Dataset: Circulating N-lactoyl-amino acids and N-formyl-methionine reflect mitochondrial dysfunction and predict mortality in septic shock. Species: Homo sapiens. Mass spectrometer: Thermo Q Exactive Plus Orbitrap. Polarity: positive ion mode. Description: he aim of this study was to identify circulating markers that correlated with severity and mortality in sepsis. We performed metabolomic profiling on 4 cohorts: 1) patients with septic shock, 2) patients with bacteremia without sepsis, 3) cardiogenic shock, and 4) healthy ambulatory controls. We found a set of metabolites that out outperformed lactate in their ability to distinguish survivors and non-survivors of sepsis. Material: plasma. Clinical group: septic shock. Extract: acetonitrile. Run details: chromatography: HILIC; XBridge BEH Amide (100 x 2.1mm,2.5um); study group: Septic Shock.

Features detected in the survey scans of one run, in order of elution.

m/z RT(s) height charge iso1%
97.076 84 6.4e5 - -
113.071 84 3.4e5 - -
90.091 86 1.4e6 - -
72.081 86 6.0e5 - -
86.096 86 2.5e5 - -
199.169 86 2.3e5 - -
326.085 87 1.3e6 - -
185.115 87 1.3e6 - -
134.060 87 1.1e6 - -
330.127 87 8.4e5 - -
312.253 87 7.1e5 - -
266.121 87 5.4e5 - -
93.070 87 5.3e5 - -
328.083 87 4.3e5 - -
83.086 87 3.9e5 - -
96.044 87 3.9e5 - -
149.060 87 3.5e5 - -
171.149 87 3.5e5 - -
141.091 87 2.9e5 - -
253.216 87 2.5e5 - -
284.116 87 2.4e5 - -
128.107 87 2.4e5 - -
228.196 87 2.1e5 - -
171.102 87 2.0e5 - -
194.118 87 1.5e5 - -
110.060 87 1.4e5 - -
207.102 88 1.2e6 - -
149.071 88 9.8e5 - -
168.102 88 9.2e5 - -
180.048 88 9.1e5 - -
172.133 88 8.0e5 - -
408.044 88 7.4e5 - -
136.076 88 6.6e5 - -
142.123 88 5.7e5 - -
316.111 88 5.0e5 - -
581.239 88 4.5e5 - -
89.840 88 4.3e5 - -
189.091 88 3.9e5 - -
384.078 88 3.9e5 - -
130.086 88 3.9e5 - -
191.164 88 3.8e5 - -
229.144 88 3.6e5 - -
118.065 88 3.1e5 - -
155.107 88 3.0e5 - -
283.108 88 2.5e5 - -
227.164 88 2.2e5 - -
166.086 88 2.1e5 - -
169.122 88 2.1e5 - -
122.096 88 2.0e5 - -
146.060 88 1.9e5 - -
209.154 88 1.6e5 - -
93.021 88 1.0e5 - -
92.731 89 1.0e6 - -
830.568 89 9.6e5 1 76
780.589 89 8.5e5 1 50
338.217 89 7.9e5 - -
816.589 89 7.9e5 1 43
321.191 89 7.2e5 - -
378.112 89 6.2e5 - -
363.216 89 6.2e5 - -
87.174 89 6.1e5 - -
87.397 89 5.6e5 - -
848.652 89 4.8e5 1 35
325.248 89 4.5e5 - -
860.614 89 4.2e5 - -
858.599 89 4.1e5 - -
404.175 89 3.6e5 - -
251.185 89 3.1e5 - -
88.064 89 3.0e5 - -
846.637 89 2.8e5 - -
828.550 89 2.6e5 - -
775.546 89 2.6e5 - -
98.984 89 2.4e5 - -
155.143 89 2.4e5 - -
850.667 89 2.4e5 1 68
874.666 89 1.8e5 - -
876.682 89 1.7e5 - -
280.100 89 1.7e5 - -
872.652 89 1.5e5 - -
90.176 90 1.3e6 - -
84.507 90 1.2e6 - -
804.553 90 1.1e6 1 57
820.583 90 1.1e6 1 42
86.949 90 9.9e5 - -
89.952 90 7.6e5 - -
748.526 90 6.5e5 1 38
750.543 90 5.7e5 1 60
776.559 90 5.1e5 1 45
125.000 90 5.1e5 - -
85.173 90 5.0e5 - -
822.596 90 4.7e5 1 41
92.843 90 4.5e5 - -
85.397 90 4.3e5 - -
764.558 90 3.4e5 - -
357.167 90 3.2e5 - -
88.399 90 3.2e5 - -
778.573 90 3.1e5 1 36
840.621 90 2.8e5 - -
778.537 90 2.8e5 - -
90.288 90 2.0e5 - -
